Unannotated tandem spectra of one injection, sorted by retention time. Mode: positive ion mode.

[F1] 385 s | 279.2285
107.088: 8; 115.056: 7; 119.953: 9; 121.031: 8; 121.100: 9; 126.971: 10; 135.117: 8; 141.066: 7; 141.984: 10; 145.067: 9; 147.046: 8; 147.117: 10; 149.024: 100; 150.027: 15; 153.085: 9; 153.127: 8; 155.981: 8; 160.983: 10; 163.147: 7; 165.087: 8; 174.985: 11; 179.055: 10; 181.103: 9; 185.929: 8; 189.018: 8; 196.059: 12; 199.116: 10; 201.962: 9; 216.947: 7; 223.118: 12; 223.894: 7; 226.893: 7; 231.936: 8; 232.945: 9; 264.158: 8; 271.159: 9

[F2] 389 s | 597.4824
124.120: 6; 124.968: 6; 132.990: 7; 137.132: 7; 147.114: 7; 158.989: 6; 189.034: 6; 225.115: 7; 233.221: 6; 242.869: 7; 253.041: 6; 261.065: 8; 269.124: 8; 284.068: 7; 298.915: 6; 301.215: 12; 301.280: 8; 309.181: 6; 319.255: 8; 321.234: 8; 324.145: 6; 326.117: 7; 327.194: 12; 329.202: 8; 329.249: 7; 330.222: 7; 345.173: 7; 369.192: 7; 372.185: 9; 412.865: 6; 431.289: 6; 492.027: 7; 516.400: 9; 546.188: 6; 589.685: 6; 597.482: 100

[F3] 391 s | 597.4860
116.073: 7; 143.089: 6; 148.111: 6; 160.074: 7; 167.955: 7; 171.125: 7; 172.112: 7; 185.999: 6; 195.064: 6; 203.133: 8; 204.942: 8; 263.243: 10; 266.252: 7; 293.162: 7; 301.141: 13; 301.216: 13; 302.214: 6; 311.183: 6; 317.314: 6; 325.214: 6; 326.217: 8; 337.168: 6; 343.232: 6; 361.310: 6; 368.914: 6; 383.191: 6; 396.725: 7; 476.309: 6; 477.333: 6; 484.801: 6; 496.734: 6; 528.061: 7; 558.000: 6; 581.230: 7; 595.380: 6; 597.482: 100

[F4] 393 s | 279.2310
82.993: 4; 95.086: 3; 107.088: 3; 109.101: 4; 111.082: 3; 117.959: 3; 119.084: 6; 121.027: 18; 121.101: 4; 129.070: 3; 147.119: 6; 149.023: 100; 149.117: 4; 150.027: 12; 151.026: 3; 159.117: 3; 160.092: 4; 160.119: 3; 161.137: 4; 163.165: 4; 165.072: 3; 167.036: 3; 177.164: 3; 187.875: 3; 189.023: 4; 189.874: 3; 196.982: 3; 198.149: 3; 201.888: 4; 217.208: 3; 219.169: 3; 223.113: 4; 238.880: 3; 242.105: 3; 245.236: 3; 277.252: 3

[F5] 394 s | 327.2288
105.033: 9; 115.970: 10; 121.013: 10; 123.080: 8; 126.965: 9; 133.973: 8; 137.006: 9; 139.998: 10; 156.100: 9; 158.959: 9; 168.096: 10; 175.000: 10; 181.998: 9; 187.001: 15; 210.884: 17; 212.114: 11; 215.888: 14; 217.897: 10; 219.888: 9; 223.204: 10; 230.864: 15; 232.848: 8; 233.897: 11; 235.892: 9; 237.923: 8; 243.888: 13; 245.877: 9; 261.887: 9; 280.885: 8; 285.269: 9; 307.805: 9; 312.320: 8; 313.192: 8; 325.213: 58; 325.285: 13; 327.226: 100

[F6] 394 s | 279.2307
121.027: 11; 122.029: 1; 149.023: 100; 149.110: 1; 150.027: 15; 151.028: 2; 151.161: 1; 167.032: 1; 170.974: 1

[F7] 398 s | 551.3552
113.130: 14; 142.937: 8; 143.106: 8; 156.078: 8; 157.015: 8; 170.995: 9; 184.079: 8; 186.076: 8; 226.190: 9; 226.971: 10; 238.045: 9; 249.162: 9; 253.150: 9; 264.863: 8; 265.044: 8; 266.282: 10; 270.283: 7; 275.197: 10; 284.288: 9; 287.149: 8; 288.984: 8; 293.208: 14; 301.138: 8; 315.201: 8; 319.226: 11; 321.211: 8; 326.950: 9; 346.262: 8; 391.134: 8; 398.274: 8; 508.505: 8; 534.523: 9; 536.540: 17; 548.360: 8; 548.583: 8; 551.356: 100

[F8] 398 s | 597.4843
111.930: 3; 149.129: 6; 158.967: 3; 163.152: 4; 185.130: 3; 191.183: 4; 195.042: 3; 247.275: 3; 255.088: 5; 265.248: 9; 265.290: 3; 283.264: 6; 293.202: 5; 293.237: 3; 295.191: 3; 295.277: 3; 299.260: 5; 301.142: 15; 301.213: 21; 302.142: 3; 302.222: 4; 313.333: 4; 315.190: 3; 319.259: 7; 320.266: 7; 321.240: 18; 327.224: 3; 329.236: 3; 346.233: 3; 470.267: 3; 473.432: 3; 503.562: 3; 520.973: 3; 524.112: 3; 595.382: 10; 597.483: 100

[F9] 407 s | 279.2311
97.077: 9; 105.071: 7; 107.063: 6; 109.099: 12; 117.068: 7; 117.956: 7; 119.084: 9; 119.099: 7; 121.029: 19; 134.095: 8; 135.929: 8; 141.066: 7; 142.120: 7; 149.023: 100; 149.054: 6; 150.023: 10; 151.028: 7; 161.126: 6; 162.143: 7; 167.028: 9; 167.077: 7; 171.091: 8; 173.097: 6; 175.121: 8; 179.188: 7; 194.825: 7; 197.095: 7; 205.089: 7; 207.093: 7; 208.887: 7; 218.184: 6; 221.237: 8; 233.069: 6; 244.996: 7; 251.138: 6; 277.212: 7

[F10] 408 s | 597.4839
110.049: 1; 134.830: 1; 210.118: 1; 240.043: 1; 253.114: 1; 267.135: 1; 281.115: 1; 300.946: 1; 301.214: 14; 301.270: 1; 302.212: 3; 304.235: 1; 307.258: 1; 312.328: 1; 313.330: 1; 319.259: 6; 320.264: 2; 320.304: 1; 321.249: 2; 325.214: 1; 327.230: 1; 423.154: 1; 426.087: 1; 435.966: 1; 440.160: 1; 458.279: 1; 467.014: 1; 492.543: 1; 529.425: 1; 537.286: 1; 542.802: 1; 573.511: 1; 581.282: 1; 590.100: 1; 595.373: 1; 597.484: 100

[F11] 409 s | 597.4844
123.128: 1; 173.141: 1; 236.905: 1; 252.030: 1; 261.235: 1; 266.177: 1; 267.265: 1; 277.043: 1; 280.258: 1; 300.790: 1; 301.135: 1; 301.214: 14; 302.216: 2; 303.225: 1; 304.235: 1; 308.171: 1; 312.301: 1; 312.325: 1; 315.006: 1; 317.244: 2; 319.259: 5; 320.266: 3; 321.262: 1; 327.225: 1; 341.360: 1; 344.227: 1; 396.300: 1; 484.148: 1; 497.997: 1; 569.187: 1; 574.844: 1; 595.345: 1; 595.392: 1; 595.491: 1; 595.675: 1; 597.484: 100

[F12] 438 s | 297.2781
103.072: 11; 105.068: 12; 111.122: 11; 115.964: 26; 116.965: 25; 117.958: 100; 118.962: 28; 119.955: 42; 121.953: 11; 135.970: 19; 147.112: 13; 150.136: 11; 160.003: 11; 160.109: 11; 172.008: 12; 185.876: 30; 195.122: 14; 199.003: 15; 202.868: 19; 203.883: 11; 208.212: 11; 210.886: 21; 213.126: 13; 213.947: 12; 215.889: 26; 217.891: 22; 219.879: 12; 220.884: 11; 226.894: 12; 230.871: 21; 230.892: 14; 231.955: 15; 233.897: 49; 235.893: 19; 245.895: 19; 251.903: 12

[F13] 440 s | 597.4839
102.121: 5; 107.090: 5; 112.119: 5; 143.958: 5; 160.950: 5; 164.153: 6; 167.034: 6; 168.999: 5; 173.044: 6; 186.979: 5; 191.180: 5; 209.128: 5; 215.886: 7; 233.899: 5; 243.898: 6; 264.830: 5; 273.860: 5; 295.150: 6; 301.213: 16; 302.215: 7; 303.170: 5; 312.252: 5; 319.262: 9; 341.977: 6; 346.088: 5; 357.695: 5; 367.853: 7; 368.672: 5; 416.735: 6; 443.063: 6; 448.902: 5; 461.694: 5; 463.160: 5; 474.769: 7; 595.521: 5; 597.484: 100

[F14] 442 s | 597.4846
52.967: 7; 117.978: 6; 184.071: 5; 186.232: 7; 187.017: 6; 199.091: 6; 201.045: 8; 215.903: 6; 228.889: 6; 238.803: 7; 247.241: 6; 260.847: 6; 271.078: 6; 299.867: 6; 301.215: 27; 301.259: 7; 306.979: 7; 319.267: 11; 320.260: 9; 344.995: 7; 352.176: 6; 356.257: 7; 373.252: 6; 407.105: 6; 411.223: 6; 414.486: 7; 477.685: 6; 484.740: 8; 485.037: 6; 485.699: 6; 503.768: 8; 519.993: 6; 570.797: 6; 572.001: 6; 595.366: 6; 597.484: 100

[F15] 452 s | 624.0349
245.937: 1; 247.936: 1; 269.937: 1; 274.932: 2; 287.946: 1; 289.944: 2; 290.923: 2; 291.935: 1; 309.943: 2; 311.947: 1; 329.964: 1; 331.957: 2; 349.957: 1; 351.959: 2; 353.952: 1; 373.959: 1; 393.969: 4; 395.966: 1; 411.974: 1; 413.976: 6; 414.974: 1; 415.974: 2; 416.956: 1; 455.988: 3; 457.986: 1; 475.991: 3; 477.991: 7; 494.008: 1; 540.005: 15; 540.104: 1; 541.009: 2; 558.013: 3; 622.029: 100; 624.037: 3

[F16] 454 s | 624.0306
125.990: 2; 186.960: 1; 269.934: 1; 289.946: 1; 290.924: 1; 311.942: 1; 331.953: 2; 351.960: 3; 373.959: 1; 393.968: 3; 413.977: 4; 415.971: 3; 455.990: 3; 457.987: 2; 475.993: 4; 477.988: 4; 478.986: 1; 540.005: 12; 541.006: 2; 558.014: 6; 620.616: 1; 622.030: 100; 624.032: 3

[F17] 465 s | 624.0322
125.992: 1; 248.980: 1; 267.944: 1; 269.938: 1; 287.950: 1; 289.941: 3; 290.927: 2; 291.936: 2; 292.929: 1; 331.956: 3; 351.961: 2; 353.954: 1; 371.970: 1; 373.962: 1; 393.970: 5; 395.960: 1; 413.982: 2; 415.971: 2; 416.969: 1; 433.990: 1; 455.988: 3; 457.978: 1; 475.992: 4; 477.987: 7; 540.007: 13; 541.012: 1; 558.011: 5; 559.015: 1; 622.029: 100; 624.032: 3

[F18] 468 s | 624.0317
125.990: 1; 269.933: 1; 331.953: 1; 333.950: 1; 351.958: 2; 353.956: 2; 393.967: 4; 413.972: 2; 415.974: 3; 455.990: 3; 457.986: 1; 475.993: 4; 477.987: 4; 478.987: 1; 540.004: 12; 541.007: 2; 558.016: 4; 622.029: 100; 622.168: 1; 624.035: 2

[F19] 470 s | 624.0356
247.939: 1; 287.949: 1; 289.943: 2; 290.932: 1; 331.955: 3; 351.959: 2; 393.972: 3; 413.975: 2; 415.971: 3; 455.987: 4; 475.995: 4; 477.991: 7; 540.007: 18; 541.008: 3; 558.015: 6; 622.029: 100; 624.034: 4

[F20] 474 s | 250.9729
46.033: 7; 96.058: 6; 97.989: 6; 98.006: 6; 105.069: 7; 113.965: 13; 115.959: 100; 117.960: 15; 117.993: 11; 121.947: 6; 133.970: 56; 137.959: 6; 145.074: 6; 148.051: 7; 148.971: 6; 153.873: 6; 158.974: 6; 167.867: 6; 167.916: 6; 167.942: 6; 168.926: 7; 178.032: 6; 179.039: 6; 185.925: 10; 189.078: 6; 189.127: 6; 192.899: 6; 194.943: 6; 202.861: 6; 209.946: 6; 210.938: 7; 212.042: 6; 214.879: 7; 219.900: 7; 227.944: 7; 231.897: 6

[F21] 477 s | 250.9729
70.021: 8; 93.904: 8; 99.987: 8; 113.964: 10; 115.959: 100; 116.954: 7; 117.960: 8; 132.972: 7; 133.970: 30; 152.020: 9; 152.903: 8; 152.949: 18; 154.071: 9; 154.958: 7; 156.083: 9; 157.075: 7; 160.908: 7; 170.955: 9; 175.074: 7; 177.937: 10; 185.926: 8; 186.146: 7; 188.846: 7; 188.968: 8; 190.928: 8; 192.941: 9; 197.032: 8; 203.879: 7; 206.892: 7; 207.881: 8; 208.881: 8; 209.877: 8; 211.981: 8; 215.974: 8; 223.921: 8; 229.903: 7

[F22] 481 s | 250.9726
94.989: 6; 96.942: 7; 97.991: 9; 113.963: 25; 115.959: 100; 116.958: 17; 124.076: 7; 129.110: 6; 130.980: 5; 132.969: 6; 133.969: 37; 134.969: 6; 134.990: 6; 136.929: 6; 136.976: 5; 139.923: 5; 150.936: 6; 151.981: 5; 152.932: 5; 156.883: 5; 167.108: 6; 167.960: 5; 175.890: 6; 184.914: 5; 185.933: 6; 188.878: 7; 188.973: 11; 189.973: 6; 206.895: 8; 210.848: 5; 213.928: 6; 220.112: 6; 222.205: 5; 226.911: 5; 229.960: 6; 230.000: 6

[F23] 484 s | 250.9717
97.972: 6; 97.990: 7; 105.067: 7; 113.964: 19; 115.960: 100; 116.963: 7; 132.937: 7; 133.969: 56; 134.970: 10; 135.874: 8; 137.051: 7; 140.997: 8; 147.109: 6; 151.002: 8; 151.981: 11; 152.866: 9; 152.947: 9; 152.977: 9; 156.888: 7; 177.910: 8; 180.989: 6; 185.929: 7; 186.998: 8; 188.974: 6; 192.905: 6; 195.122: 10; 195.853: 6; 198.903: 6; 199.068: 6; 199.925: 7; 200.144: 6; 201.863: 6; 206.976: 6; 209.955: 8; 212.882: 6; 222.884: 7

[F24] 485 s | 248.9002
97.970: 7; 107.059: 7; 113.964: 50; 114.963: 11; 115.959: 100; 116.958: 8; 117.071: 9; 124.089: 8; 127.884: 9; 130.894: 8; 131.975: 8; 133.968: 28; 139.956: 8; 141.025: 10; 145.014: 9; 152.898: 9; 156.981: 9; 160.907: 8; 162.878: 15; 163.886: 7; 165.115: 8; 168.927: 8; 172.901: 8; 183.934: 8; 185.928: 11; 186.936: 8; 193.090: 8; 203.926: 8; 204.182: 9; 209.952: 8; 216.859: 8; 227.963: 8; 237.825: 8; 237.907: 9; 239.006: 8; 244.890: 9

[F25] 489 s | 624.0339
125.992: 1; 287.946: 1; 290.926: 1; 311.948: 1; 331.952: 2; 393.968: 3; 394.980: 1; 395.964: 1; 411.982: 1; 413.979: 3; 415.972: 2; 455.987: 4; 475.995: 4; 476.994: 1; 477.989: 5; 478.991: 1; 494.001: 1; 540.007: 12; 541.008: 2; 558.018: 5; 622.030: 100; 624.031: 3

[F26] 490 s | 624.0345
125.993: 1; 168.005: 1; 287.946: 1; 289.942: 2; 329.957: 1; 331.953: 2; 351.959: 2; 353.951: 2; 373.968: 1; 391.977: 2; 393.969: 5; 395.965: 1; 413.976: 3; 415.972: 3; 455.988: 3; 475.994: 3; 477.987: 5; 540.006: 16; 541.008: 3; 558.015: 4; 622.029: 100; 624.034: 2

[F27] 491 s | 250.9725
50.901: 7; 81.081: 6; 97.994: 9; 99.988: 5; 113.962: 21; 114.966: 5; 115.960: 100; 116.004: 5; 117.961: 5; 118.988: 6; 131.974: 18; 132.983: 6; 133.969: 40; 134.969: 7; 145.966: 6; 155.966: 6; 156.887: 6; 156.958: 5; 161.092: 6; 167.914: 10; 168.945: 5; 172.901: 7; 174.897: 5; 182.910: 5; 182.994: 6; 187.928: 5; 192.907: 7; 198.897: 6; 202.872: 5; 203.916: 6; 203.953: 5; 208.942: 8; 209.874: 5; 210.035: 5; 216.863: 6; 226.897: 6

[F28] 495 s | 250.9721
63.010: 5; 93.069: 4; 98.982: 5; 113.963: 13; 114.968: 6; 115.960: 100; 116.962: 5; 116.989: 5; 117.855: 4; 117.963: 4; 125.957: 5; 133.970: 42; 133.992: 4; 134.976: 5; 148.908: 5; 152.005: 5; 152.901: 5; 152.938: 4; 152.982: 5; 154.881: 5; 156.888: 7; 174.907: 9; 174.987: 6; 178.917: 4; 178.946: 6; 179.183: 6; 181.920: 5; 184.862: 5; 185.934: 5; 187.929: 6; 194.956: 5; 195.034: 5; 203.901: 4; 209.885: 5; 224.957: 4; 247.041: 5

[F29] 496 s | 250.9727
46.906: 6; 92.951: 5; 97.989: 8; 99.990: 6; 106.088: 5; 109.924: 6; 113.963: 10; 115.959: 100; 116.961: 10; 117.148: 6; 131.977: 5; 133.969: 29; 134.970: 6; 135.931: 5; 137.962: 6; 142.977: 6; 150.924: 6; 150.970: 5; 154.965: 5; 159.115: 10; 160.909: 5; 166.977: 5; 169.923: 6; 174.097: 5; 177.116: 7; 177.927: 5; 178.919: 9; 186.936: 9; 193.894: 5; 201.860: 7; 203.949: 11; 205.144: 6; 206.078: 6; 206.977: 6; 208.882: 8; 211.935: 6

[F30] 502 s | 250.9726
97.993: 9; 99.988: 17; 104.953: 7; 115.960: 100; 116.958: 9; 116.998: 6; 117.958: 11; 118.964: 5; 133.970: 31; 134.973: 5; 143.856: 6; 147.983: 7; 151.983: 5; 155.974: 5; 158.899: 6; 164.949: 6; 167.915: 16; 168.924: 10; 170.955: 5; 181.005: 6; 183.942: 5; 185.927: 12; 187.937: 5; 187.964: 6; 188.967: 7; 190.937: 5; 197.872: 5; 203.945: 5; 204.075: 6; 209.955: 5; 212.036: 5; 213.875: 5; 220.944: 7; 224.930: 5; 225.882: 5; 235.110: 5

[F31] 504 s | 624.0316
248.979: 2; 269.936: 1; 287.947: 1; 289.943: 2; 291.937: 1; 311.949: 1; 329.961: 1; 331.954: 2; 351.961: 2; 353.956: 1; 373.958: 1; 393.971: 4; 413.977: 2; 415.972: 2; 455.986: 3; 457.981: 1; 475.994: 3; 477.990: 5; 540.005: 13; 541.008: 2; 558.017: 3; 622.030: 100; 624.035: 2

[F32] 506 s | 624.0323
206.967: 1; 289.940: 2; 290.927: 1; 309.952: 1; 331.954: 2; 333.948: 1; 351.960: 1; 352.944: 1; 353.953: 1; 393.970: 4; 413.975: 4; 415.971: 2; 455.985: 2; 457.979: 2; 475.991: 4; 477.987: 5; 540.005: 14; 541.010: 3; 558.014: 6; 622.029: 100; 624.035: 2

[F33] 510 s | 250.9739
97.992: 9; 98.959: 6; 99.990: 7; 113.961: 15; 114.130: 10; 114.964: 6; 115.959: 100; 115.984: 10; 116.961: 7; 117.993: 7; 128.993: 6; 133.091: 10; 133.969: 28; 139.104: 10; 145.029: 11; 151.976: 8; 152.940: 7; 164.031: 8; 167.917: 19; 170.920: 8; 175.069: 7; 177.910: 8; 184.887: 9; 186.936: 9; 186.993: 8; 188.967: 24; 191.937: 7; 192.947: 7; 194.875: 7; 203.947: 7; 206.881: 7; 208.939: 6; 209.868: 7; 219.873: 6; 224.930: 6; 246.882: 8

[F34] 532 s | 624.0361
125.991: 1; 247.928: 1; 269.937: 1; 289.941: 2; 290.926: 1; 309.949: 1; 331.952: 3; 351.958: 2; 393.969: 4; 413.976: 3; 415.974: 3; 455.983: 3; 457.982: 2; 475.993: 3; 477.989: 6; 478.988: 1; 540.005: 17; 541.007: 2; 558.018: 5; 622.029: 100; 624.032: 2

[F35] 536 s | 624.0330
269.937: 1; 289.942: 3; 290.926: 1; 291.935: 1; 329.956: 1; 331.953: 4; 351.956: 2; 353.953: 1; 393.971: 4; 413.975: 3; 415.972: 2; 455.985: 2; 475.994: 3; 477.988: 10; 478.992: 2; 540.006: 14; 541.007: 3; 558.013: 6; 559.019: 1; 622.029: 100; 624.032: 2

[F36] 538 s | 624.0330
125.990: 1; 287.945: 1; 289.942: 2; 290.927: 1; 291.938: 1; 331.954: 3; 351.962: 1; 353.954: 1; 373.966: 2; 393.972: 4; 413.976: 3; 415.973: 3; 455.988: 3; 475.995: 3; 477.989: 6; 478.991: 1; 540.005: 15; 541.007: 2; 558.014: 6; 622.029: 100; 622.138: 2; 624.034: 4

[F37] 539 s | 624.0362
125.991: 1; 269.935: 1; 289.941: 1; 311.944: 1; 331.954: 3; 351.962: 3; 353.956: 1; 373.961: 1; 393.968: 5; 413.976: 2; 415.972: 3; 455.988: 3; 457.985: 1; 475.990: 4; 477.988: 6; 540.005: 14; 541.008: 3; 558.018: 4; 622.029: 100; 624.032: 3

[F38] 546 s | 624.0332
248.982: 1; 269.936: 1; 329.955: 1; 331.954: 2; 351.960: 2; 373.961: 1; 393.968: 5; 413.977: 2; 415.973: 2; 455.985: 3; 475.992: 4; 477.989: 7; 540.005: 14; 541.007: 2; 558.017: 5; 559.021: 1; 622.029: 100; 624.038: 4

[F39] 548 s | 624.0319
186.961: 1; 269.939: 1; 287.948: 1; 289.944: 3; 329.963: 1; 331.955: 4; 351.960: 2; 373.965: 1; 393.969: 4; 413.976: 3; 415.972: 2; 455.985: 3; 475.992: 4; 477.987: 5; 540.006: 14; 541.005: 2; 558.016: 5; 622.029: 100; 624.033: 3

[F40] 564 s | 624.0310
125.991: 2; 247.933: 1; 269.933: 1; 274.932: 1; 289.943: 2; 291.938: 1; 331.954: 3; 349.961: 2; 351.958: 2; 353.959: 1; 393.970: 4; 395.964: 1; 413.975: 3; 415.972: 3; 455.988: 4; 475.995: 6; 477.986: 6; 494.007: 1; 540.006: 18; 540.072: 1; 541.008: 3; 558.014: 6; 559.016: 1; 622.030: 100; 624.029: 3

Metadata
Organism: Homo sapiens
Acquired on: maXis
Study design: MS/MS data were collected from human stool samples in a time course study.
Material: stool
Method: maXis instrument, MS/MS
Project: Human Stool Study from Human Stool
Keywords: Human, Time Course, Stool
